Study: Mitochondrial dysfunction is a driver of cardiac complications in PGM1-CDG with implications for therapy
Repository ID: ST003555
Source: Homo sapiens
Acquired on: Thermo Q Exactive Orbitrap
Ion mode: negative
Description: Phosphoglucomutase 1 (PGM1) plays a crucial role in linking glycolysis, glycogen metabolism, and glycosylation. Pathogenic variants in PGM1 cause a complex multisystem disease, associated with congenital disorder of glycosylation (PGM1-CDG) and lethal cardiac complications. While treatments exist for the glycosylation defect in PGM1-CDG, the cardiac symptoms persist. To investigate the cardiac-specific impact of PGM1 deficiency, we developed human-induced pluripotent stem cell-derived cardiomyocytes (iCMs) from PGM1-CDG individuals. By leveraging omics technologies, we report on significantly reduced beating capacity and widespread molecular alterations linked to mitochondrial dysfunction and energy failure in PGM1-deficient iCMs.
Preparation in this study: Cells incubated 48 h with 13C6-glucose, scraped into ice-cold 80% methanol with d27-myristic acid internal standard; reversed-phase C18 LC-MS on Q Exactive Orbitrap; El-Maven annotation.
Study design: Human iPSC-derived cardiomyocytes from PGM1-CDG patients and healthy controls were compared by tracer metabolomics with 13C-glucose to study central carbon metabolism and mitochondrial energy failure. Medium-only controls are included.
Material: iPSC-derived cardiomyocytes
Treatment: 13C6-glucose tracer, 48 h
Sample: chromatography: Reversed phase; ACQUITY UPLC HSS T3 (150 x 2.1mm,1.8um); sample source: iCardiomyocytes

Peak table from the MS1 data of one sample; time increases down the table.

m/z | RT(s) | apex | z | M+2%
481.331 | 2022 | 6.3e5 | - | -
283.274 | 2024 | 1.7e6 | - | -
346.286 | 2024 | 8.8e5 | - | -
283.276 | 2024 | 6.4e5 | - | -
366.270 | 2024 | 5.4e5 | - | -
152.036 | 2024 | 5.3e5 | - | -
130.944 | 2026 | 1.0e7 | - | -
156.013 | 2026 | 3.2e6 | - | -
130.944 | 2028 | 9.5e6 | - | -
283.257 | 2028 | 1.4e6 | - | -
408.348 | 2029 | 8.1e5 | 1 | -
346.286 | 2030 | 8.3e5 | - | -
130.944 | 2038 | 9.9e6 | - | -
141.017 | 2039 | 9.2e6 | - | -
130.944 | 2040 | 9.5e6 | - | -
594.486 | 2045 | 1.2e6 | 1 | -
87.045 | 2046 | 1.7e7 | - | -
87.009 | 2046 | 2.4e6 | 1 | -
650.421 | 2046 | 6.7e5 | 1 | -
554.447 | 2046 | 5.5e5 | - | -
141.017 | 2047 | 1.6e7 | - | -
578.491 | 2047 | 5.1e6 | 1 | 7
158.119 | 2052 | 5.7e6 | - | -
145.014 | 2052 | 8.9e5 | - | -
87.045 | 2056 | 1.6e7 | - | -
75.009 | 2056 | 8.7e5 | - | -
169.018 | 2056 | 8.5e5 | - | -
96.960 | 2057 | 1.3e6 | - | -
87.045 | 2058 | 1.5e7 | - | -
130.944 | 2058 | 1.1e7 | - | -
308.148 | 2062 | 7.9e5 | - | -
234.976 | 2062 | 1.9e6 | 1 | -
236.971 | 2065 | 7.5e5 | - | -
155.002 | 2065 | 9.7e5 | - | -
87.045 | 2066 | 1.4e7 | - | -
96.970 | 2066 | 7.1e5 | - | -
240.122 | 2066 | 5.1e5 | - | -
113.022 | 2069 | 5.6e6 | 1 | -
181.010 | 2069 | 3.9e6 | 1 | -
254.371 | 2069 | 2.8e6 | - | -
99.007 | 2069 | 1.7e6 | - | -
169.012 | 2069 | 9.1e5 | - | -
134.047 | 2069 | 8.4e5 | - | -
195.025 | 2069 | 5.7e5 | - | -
130.944 | 2070 | 1.1e7 | - | -
316.978 | 2070 | 5.6e5 | - | -
185.043 | 2071 | 1.0e6 | - | -
166.994 | 2071 | 7.1e5 | - | -
345.015 | 2072 | 1.9e6 | - | -
204.971 | 2072 | 1.1e6 | - | -
157.012 | 2073 | 8.0e5 | - | -
171.028 | 2073 | 6.5e5 | - | -
127.001 | 2073 | 1.0e7 | 1 | -
169.048 | 2073 | 4.1e6 | 1 | -
235.018 | 2073 | 1.4e6 | - | -
218.986 | 2073 | 7.2e5 | - | -
275.010 | 2073 | 6.5e5 | - | -
221.002 | 2073 | 6.5e5 | - | -
249.033 | 2073 | 5.3e5 | - | -
251.051 | 2074 | 1.7e6 | 1 | -
246.981 | 2074 | 1.6e6 | - | -
112.986 | 2074 | 7.1e5 | - | -
288.989 | 2074 | 6.1e5 | - | -
155.033 | 2074 | 5.3e5 | - | -
116.973 | 2075 | 4.8e5 | - | -
277.028 | 2075 | 2.5e6 | 1 | -
385.008 | 2075 | 8.3e5 | - | -
263.012 | 2076 | 7.6e6 | 1 | 2
119.035 | 2076 | 2.6e6 | - | -
330.999 | 2076 | 1.9e6 | 1 | -
303.005 | 2076 | 1.8e6 | 1 | -
248.997 | 2076 | 1.6e6 | 1 | -
317.020 | 2076 | 1.2e6 | 1 | -
359.030 | 2076 | 9.3e5 | - | -
443.014 | 2076 | 7.1e5 | - | -
583.023 | 2076 | 6.3e5 | 1 | -
346.018 | 2076 | 6.0e5 | 1 | -
501.020 | 2076 | 5.8e5 | 1 | -
209.004 | 2076 | 3.1e6 | - | -
373.046 | 2076 | 5.1e5 | - | -
276.992 | 2077 | 5.1e5 | - | -
403.021 | 2077 | 7.5e5 | 1 | -
345.015 | 2078 | 6.8e6 | - | -
567.028 | 2078 | 1.5e6 | 1 | 4
333.054 | 2078 | 1.2e6 | 1 | -
413.003 | 2078 | 8.5e5 | 1 | -
471.009 | 2078 | 5.0e5 | - | -
553.012 | 2078 | 4.9e5 | 1 | -
427.019 | 2079 | 3.0e6 | 1 | -
485.025 | 2079 | 1.9e6 | - | -
649.031 | 2079 | 9.6e5 | - | -
731.033 | 2079 | 7.3e5 | - | -
441.035 | 2079 | 4.8e5 | - | -
455.014 | 2079 | 1.9e6 | - | -
509.023 | 2079 | 1.1e6 | 1 | -
87.045 | 2081 | 1.2e7 | - | -
469.030 | 2081 | 9.0e6 | 1 | -
291.007 | 2081 | 5.3e6 | 1 | -
373.010 | 2081 | 3.8e6 | 1 | -
551.033 | 2081 | 3.5e6 | 1 | 5
